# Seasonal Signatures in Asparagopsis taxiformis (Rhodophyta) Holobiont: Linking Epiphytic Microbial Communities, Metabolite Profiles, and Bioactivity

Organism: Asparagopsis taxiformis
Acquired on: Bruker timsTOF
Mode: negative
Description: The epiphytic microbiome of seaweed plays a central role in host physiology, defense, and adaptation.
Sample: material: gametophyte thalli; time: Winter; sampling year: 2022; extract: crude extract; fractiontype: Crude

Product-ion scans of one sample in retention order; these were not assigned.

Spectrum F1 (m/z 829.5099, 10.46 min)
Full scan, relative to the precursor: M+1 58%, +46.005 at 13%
strong (>30%): 249.1853 301.2172
medium (5-30%): 235.0823 250.1893 253.0926 302.2224 485.2768 537.3069 769.4904 785.6686
weak (<5%): 275.2019 303.2213

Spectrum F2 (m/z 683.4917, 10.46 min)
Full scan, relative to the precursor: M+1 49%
strong (>30%): 281.2504 636.5184 683.4927
medium (5-30%): 281.2714 282.2538 312.2912 365.2818 637.5200

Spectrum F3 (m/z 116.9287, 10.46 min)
strong (>30%): 100.9261 116.9287

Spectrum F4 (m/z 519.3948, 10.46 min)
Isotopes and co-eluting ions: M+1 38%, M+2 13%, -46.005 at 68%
strong (>30%): 473.3844
medium (5-30%): 474.3879 475.3887
weak (<5%): 187.0770 329.2845

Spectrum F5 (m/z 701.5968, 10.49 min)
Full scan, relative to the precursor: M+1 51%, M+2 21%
strong (>30%): 641.5736 642.5758
medium (5-30%): 312.2931 643.5735
weak (<5%): 313.2946

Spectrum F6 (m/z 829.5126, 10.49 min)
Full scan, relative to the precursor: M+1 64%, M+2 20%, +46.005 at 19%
strong (>30%): 249.1855 301.2180 302.2201
medium (5-30%): 250.1907 253.0960 303.2297 485.2766 537.3054 769.4887 785.6646
weak (<5%): 116.9283 227.2025 235.0821 281.2470 473.3826 537.2880 770.4985 829.5085

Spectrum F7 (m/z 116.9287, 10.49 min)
strong (>30%): 100.9255 116.9283

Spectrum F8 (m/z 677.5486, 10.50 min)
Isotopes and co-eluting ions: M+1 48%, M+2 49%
strong (>30%): 126.9044

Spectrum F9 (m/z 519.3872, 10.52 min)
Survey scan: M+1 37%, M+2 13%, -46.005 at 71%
strong (>30%): 473.3844 474.3866
medium (5-30%): 219.0870 329.2901 475.3880

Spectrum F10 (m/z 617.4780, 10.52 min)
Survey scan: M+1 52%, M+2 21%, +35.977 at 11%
strong (>30%): 363.1845 531.3707 601.4520 617.4819
medium (5-30%): 126.9023 143.0719 364.1793 364.9477 532.3551 532.3770 602.4499 603.4518

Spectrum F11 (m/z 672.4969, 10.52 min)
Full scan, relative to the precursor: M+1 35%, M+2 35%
strong (>30%): 117.9281 281.2477 283.2822 672.4947
medium (5-30%): 194.0908 269.2437 282.2788 284.2612 449.2478 636.5026

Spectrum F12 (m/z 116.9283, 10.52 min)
strong (>30%): 100.9262 116.9286

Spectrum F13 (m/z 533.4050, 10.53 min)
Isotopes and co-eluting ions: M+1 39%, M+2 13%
strong (>30%): 473.3856 474.3875
medium (5-30%): 475.3866

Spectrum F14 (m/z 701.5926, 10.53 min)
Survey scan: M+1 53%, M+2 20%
strong (>30%): 641.5721 642.5750
medium (5-30%): 312.2910 476.2757 643.5716

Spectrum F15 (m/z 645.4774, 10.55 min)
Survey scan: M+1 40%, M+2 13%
strong (>30%): 255.2321 645.4782

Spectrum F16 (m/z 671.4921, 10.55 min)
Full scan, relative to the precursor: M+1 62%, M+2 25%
strong (>30%): 116.9278 281.2451 671.4963
medium (5-30%): 269.2486 282.2525 282.2763 533.3478 593.3129 611.3289 612.3345 636.5223

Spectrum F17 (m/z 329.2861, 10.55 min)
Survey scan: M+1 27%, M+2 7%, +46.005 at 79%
strong (>30%): 329.2888
medium (5-30%): 311.2750
weak (<5%): 283.2617 312.2836 313.2572 314.2637

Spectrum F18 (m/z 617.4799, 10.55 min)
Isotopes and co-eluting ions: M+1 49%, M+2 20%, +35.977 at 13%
strong (>30%): 363.1851 531.3734 532.3751 601.4505 602.4543 617.4850
medium (5-30%): 364.1859 531.3422 533.3684 603.4473

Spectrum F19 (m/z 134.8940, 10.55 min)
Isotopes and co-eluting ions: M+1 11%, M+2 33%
strong (>30%): 134.8951
medium (5-30%): 100.9260

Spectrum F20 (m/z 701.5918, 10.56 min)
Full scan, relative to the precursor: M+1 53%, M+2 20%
strong (>30%): 641.5719 642.5769
medium (5-30%): 312.2901 643.5746

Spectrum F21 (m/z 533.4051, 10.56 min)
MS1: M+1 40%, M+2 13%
strong (>30%): 473.3855 474.3871
medium (5-30%): 475.3854

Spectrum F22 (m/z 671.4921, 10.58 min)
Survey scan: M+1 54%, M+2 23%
strong (>30%): 116.9279 671.4948
medium (5-30%): 117.9287 126.9038 130.9455 281.2487 611.3303

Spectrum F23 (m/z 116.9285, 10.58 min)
strong (>30%): 100.9257 116.9288

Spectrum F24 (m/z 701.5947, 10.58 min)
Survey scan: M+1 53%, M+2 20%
strong (>30%): 641.5739 642.5756
medium (5-30%): 312.2902 643.5771
weak (<5%): 456.2696

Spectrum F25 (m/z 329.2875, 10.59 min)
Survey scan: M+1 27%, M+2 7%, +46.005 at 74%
strong (>30%): 329.2879
medium (5-30%): 311.2797 313.2578
weak (<5%): 237.1038 283.2644 284.2697 312.2789 314.2581

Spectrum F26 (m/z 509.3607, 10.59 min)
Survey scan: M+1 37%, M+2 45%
strong (>30%): 435.2296

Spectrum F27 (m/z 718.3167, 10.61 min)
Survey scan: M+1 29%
strong (>30%): 312.2924
medium (5-30%): 126.9061 255.8232 313.2929

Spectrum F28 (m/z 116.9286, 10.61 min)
strong (>30%): 100.9257 116.9286

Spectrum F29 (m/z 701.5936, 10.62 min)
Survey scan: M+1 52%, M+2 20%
strong (>30%): 641.5720 642.5746
medium (5-30%): 643.5762
weak (<5%): 312.2931

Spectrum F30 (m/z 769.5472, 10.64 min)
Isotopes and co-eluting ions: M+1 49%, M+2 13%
strong (>30%): 769.5491
medium (5-30%): 126.9048
weak (<5%): 255.2310 281.2481 293.1772

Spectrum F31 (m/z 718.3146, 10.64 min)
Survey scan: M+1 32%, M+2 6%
strong (>30%): 312.2920
medium (5-30%): 282.2824 313.2903

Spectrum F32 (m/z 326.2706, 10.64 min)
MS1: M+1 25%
strong (>30%): 236.0753

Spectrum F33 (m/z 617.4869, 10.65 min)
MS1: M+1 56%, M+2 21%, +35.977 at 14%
strong (>30%): 363.1851 531.3738 532.3736 601.4517 602.4564 617.4843
medium (5-30%): 126.9062 364.1891 533.3683 603.4486

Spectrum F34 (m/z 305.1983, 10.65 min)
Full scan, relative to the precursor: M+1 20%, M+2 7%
strong (>30%): 219.0886 220.0916 289.1671 305.2001
medium (5-30%): 145.0684

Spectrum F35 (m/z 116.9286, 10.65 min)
strong (>30%): 100.9261 116.9286

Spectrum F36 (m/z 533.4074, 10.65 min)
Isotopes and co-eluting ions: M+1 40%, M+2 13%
strong (>30%): 473.3853 474.3876
medium (5-30%): 475.3870

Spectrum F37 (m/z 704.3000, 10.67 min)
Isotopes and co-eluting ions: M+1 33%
strong (>30%): 642.5753 643.5753
medium (5-30%): 641.5753 644.5750

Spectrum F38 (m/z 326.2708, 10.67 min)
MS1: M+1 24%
strong (>30%): 281.2467

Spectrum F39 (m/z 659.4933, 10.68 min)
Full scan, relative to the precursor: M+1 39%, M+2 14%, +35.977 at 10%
strong (>30%): 269.2506 659.4889
medium (5-30%): 270.2496

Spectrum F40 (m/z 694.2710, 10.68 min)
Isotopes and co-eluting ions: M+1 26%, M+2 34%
strong (>30%): 126.9041 636.5146
